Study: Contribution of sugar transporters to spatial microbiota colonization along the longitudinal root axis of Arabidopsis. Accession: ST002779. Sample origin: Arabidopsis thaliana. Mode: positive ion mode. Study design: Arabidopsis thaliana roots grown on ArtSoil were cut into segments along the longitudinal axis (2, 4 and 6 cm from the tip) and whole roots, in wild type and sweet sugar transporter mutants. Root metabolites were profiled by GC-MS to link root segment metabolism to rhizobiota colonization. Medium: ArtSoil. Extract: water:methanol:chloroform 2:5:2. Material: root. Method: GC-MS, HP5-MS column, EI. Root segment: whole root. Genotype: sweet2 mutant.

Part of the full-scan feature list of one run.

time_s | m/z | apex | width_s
1037 | 281.0 | 1.3e4 | 2
1037 | 341.0 | 5.2e3 | 2
1037 | 295.0 | 4.2e3 | 2
1037 | 266.9 | 2.8e3 | 2
1037 | 342.0 | 2.3e3 | 2
1037 | 400.9 | 2.3e3 | 2
1038 | 415.0 | 2.4e3 | 2
1038 | 326.9 | 2.3e3 | 2
1038 | 205.0 | 2.1e3 | 2
1038 | 325.0 | 2.0e3 | 2
1039 | 240.1 | 1.7e3 | 2
1040 | 284.2 | 7.6e3 | 2
1040 | 70.1 | 3.9e3 | 2
1040 | 152.1 | 3.2e3 | 2
1043 | 331.1 | 3.2e3 | 3
1043 | 368.1 | 2.9e3 | 1
1043 | 117.0 | 8.6e3 | 2
1043 | 161.0 | 2.5e3 | 2
1044 | 116.0 | 4.1e3 | 2
1051 | 315.0 | 1.7e3 | 2
1053 | 393.1 | 3.4e3 | 2
1053 | 334.1 | 2.3e3 | 1
1054 | 98.0 | 4.3e3 | 2
1055 | 85.0 | 3.4e3 | 2
1057 | 205.1 | 3.7e3 | 3
1057 | 165.0 | 1.8e3 | 2
1057 | 319.1 | 3.3e3 | 3
1057 | 156.0 | 1.8e3 | 4
1058 | 342.1 | 2.2e3 | 2
1058 | 290.1 | 8.0e3 | 3
1061 | 221.0 | 3.0e3 | 2
1066 | 203.1 | 2.5e3 | 2
1067 | 355.2 | 2.9e3 | 2
1068 | 204.1 | 6.0e3 | 3
1069 | 203.0 | 2.4e3 | 4
1069 | 218.1 | 3.8e3 | 3
1069 | 459.2 | 2.6e3 | 2
1070 | 299.1 | 1.3e4 | 2
1070 | 217.1 | 1.3e4 | 3
1070 | 219.0 | 1.7e3 | 3
1070 | 357.1 | 2.9e3 | 2
1070 | 387.1 | 5.0e3 | 2
1070 | 247.0 | 2.4e3 | 2
1070 | 160.0 | 1.7e3 | 2
1074 | 115.0 | 2.2e3 | 3
1075 | 89.0 | 2.5e3 | 2
1075 | 407.2 | 2.4e3 | 2
1075 | 315.1 | 1.3e4 | 2
1075 | 160.0 | 1.2e4 | 2
1075 | 133.0 | 9.8e3 | 2
1075 | 157.0 | 7.5e3 | 2
1075 | 103.0 | 6.1e3 | 3
1075 | 331.1 | 4.8e3 | 2
1075 | 101.0 | 4.4e3 | 2
1075 | 130.0 | 3.8e3 | 2
1075 | 205.0 | 2.9e3 | 3
1075 | 105.0 | 2.7e3 | 2
1075 | 332.1 | 2.1e3 | 2
1075 | 142.9 | 2.1e3 | 2
1075 | 229.0 | 1.8e3 | 2
1075 | 100.0 | 1.7e3 | 3
1075 | 129.0 | 1.3e4 | 2
1075 | 357.1 | 1.2e4 | 2
1075 | 131.0 | 1.2e4 | 2
1075 | 191.0 | 7.2e3 | 2
1075 | 161.0 | 6.9e3 | 2
1075 | 204.1 | 6.6e3 | 2
1075 | 471.2 | 5.4e3 | 2
1075 | 218.1 | 4.7e3 | 2
1075 | 116.0 | 4.1e3 | 2
1075 | 186.0 | 3.2e3 | 2
1075 | 189.0 | 3.2e3 | 2
1075 | 230.1 | 3.2e3 | 2
1075 | 211.0 | 3.1e3 | 2
1075 | 203.0 | 3.1e3 | 2
1075 | 283.0 | 2.9e3 | 2
1075 | 231.1 | 2.7e3 | 2
1075 | 158.0 | 2.6e3 | 2
1075 | 219.0 | 2.4e3 | 2
1075 | 225.0 | 2.1e3 | 2
1075 | 135.0 | 2.1e3 | 4
1075 | 376.1 | 2.1e3 | 2
1075 | 305.1 | 2.0e3 | 2
1075 | 232.0 | 1.8e3 | 2
1075 | 314.1 | 7.0e3 | 2
1075 | 117.0 | 4.2e3 | 3
1075 | 192.9 | 2.3e3 | 2
1075 | 85.0 | 2.2e3 | 3
1075 | 286.1 | 2.1e3 | 2
1075 | 134.0 | 2.0e3 | 4
1075 | 243.0 | 1.8e3 | 2
1075 | 228.0 | 1.7e3 | 2
1075 | 274.1 | 1.7e3 | 2
1079 | 470.1 | 2.0e3 | 1
1081 | 285.2 | 3.3e3 | 2
1081 | 267.1 | 1.8e3 | 2
1083 | 157.0 | 1.8e3 | 3
1083 | 387.1 | 9.0e3 | 2
1083 | 357.1 | 3.0e3 | 2
1083 | 314.0 | 1.7e3 | 2
1083 | 299.1 | 1.0e4 | 2
1083 | 247.1 | 4.2e3 | 2
1083 | 315.1 | 3.6e3 | 3
1086 | 129.0 | 5.3e3 | 2
1090 | 217.1 | 9.9e3 | 2
1090 | 218.0 | 2.8e3 | 3
1090 | 219.0 | 2.7e3 | 2
1091 | 204.1 | 7.0e3 | 2
1091 | 292.1 | 2.6e3 | 2
1091 | 375.1 | 2.0e3 | 1
1091 | 305.1 | 2.8e3 | 2
1092 | 239.1 | 4.6e3 | 2
1094 | 267.0 | 3.1e3 | 2
1094 | 324.9 | 1.8e3 | 2
1094 | 505.1 | 3.7e3 | 2
1094 | 369.1 | 3.1e3 | 2
1094 | 415.0 | 3.1e3 | 2
1094 | 401.0 | 2.8e3 | 2
1094 | 503.1 | 9.7e3 | 2
1094 | 341.0 | 7.0e3 | 2
1094 | 431.1 | 6.1e3 | 2
1094 | 295.1 | 6.0e3 | 2
1094 | 326.9 | 2.8e3 | 2
1094 | 296.1 | 2.2e3 | 2
1095 | 205.1 | 6.0e3 | 3
1095 | 332.1 | 3.0e3 | 2
1095 | 319.1 | 4.5e3 | 2
1095 | 421.2 | 3.9e3 | 2
1095 | 305.1 | 3.3e3 | 2
1095 | 262.1 | 3.3e3 | 2
1095 | 97.0 | 2.3e3 | 5
1095 | 169.0 | 2.0e3 | 2
1095 | 333.1 | 1.9e3 | 2
1095 | 217.1 | 1.3e4 | 2
1095 | 191.1 | 1.1e4 | 2
1095 | 331.1 | 7.9e3 | 2
1095 | 103.0 | 5.9e3 | 3
1095 | 204.1 | 5.4e3 | 3
1095 | 307.1 | 4.6e3 | 2
1095 | 206.0 | 2.0e3 | 2
1095 | 259.1 | 3.9e3 | 2
1095 | 189.0 | 2.0e3 | 3
1102 | 117.0 | 5.2e3 | 3
1102 | 369.3 | 4.5e3 | 2
1102 | 132.0 | 3.0e3 | 2
1102 | 145.0 | 1.9e3 | 2
1103 | 404.1 | 1.8e3 | 2
1105 | 307.1 | 2.6e3 | 2
1105 | 331.1 | 2.1e3 | 2
1105 | 319.1 | 1.9e3 | 3
1105 | 262.1 | 1.9e3 | 2
1108 | 307.1 | 1.7e3 | 2
1109 | 182.0 | 1.8e3 | 2
1111 | 197.0 | 2.8e3 | 2
1111 | 169.0 | 1.9e3 | 1
1111 | 331.1 | 2.5e3 | 3
1113 | 346.1 | 2.0e3 | 2
1113 | 315.1 | 1.3e4 | 2
1113 | 299.0 | 1.2e4 | 2
1113 | 387.1 | 5.8e3 | 2
1113 | 191.0 | 5.5e3 | 4
1113 | 389.1 | 3.8e3 | 2
1113 | 305.1 | 2.3e3 | 2
1113 | 343.1 | 1.9e3 | 2
1115 | 105.0 | 2.1e3 | 5
1115 | 129.0 | 4.6e3 | 4
1116 | 243.0 | 1.9e3 | 2
1116 | 258.1 | 1.8e3 | 2
1116 | 399.1 | 1.7e3 | 1
1117 | 245.0 | 2.3e3 | 2
1119 | 204.1 | 6.2e3 | 2
1119 | 361.1 | 2.0e3 | 2
1120 | 218.1 | 3.4e3 | 3
1123 | 201.0 | 2.6e3 | 2
1123 | 129.1 | 5.0e3 | 2
1126 | 430.2 | 5.6e3 | 2
1126 | 360.1 | 5.0e3 | 2
1127 | 205.1 | 3.6e3 | 2
1127 | 520.2 | 2.9e3 | 2
1127 | 245.1 | 2.3e3 | 2
1127 | 66.1 | 3.5e3 | 1
1134 | 165.1 | 4.8e3 | 1
1137 | 275.1 | 1.8e3 | 2
1137 | 204.1 | 1.1e4 | 2
1137 | 361.2 | 7.0e3 | 2
1139 | 96.0 | 2.1e3 | 64
1140 | 289.1 | 2.9e3 | 2
1140 | 259.1 | 2.2e3 | 2
1140 | 305.1 | 1.7e3 | 3
1141 | 129.0 | 6.0e3 | 4
1141 | 130.1 | 4.2e3 | 3
1141 | 115.0 | 2.6e3 | 4
1141 | 407.1 | 2.6e3 | 2
1141 | 215.0 | 2.3e3 | 2
1141 | 189.0 | 3.1e3 | 3
1141 | 243.1 | 2.9e3 | 2
1141 | 143.0 | 2.5e3 | 4
1142 | 366.1 | 2.6e3 | 2
1142 | 169.0 | 2.6e3 | 3
1142 | 245.1 | 4.1e3 | 2
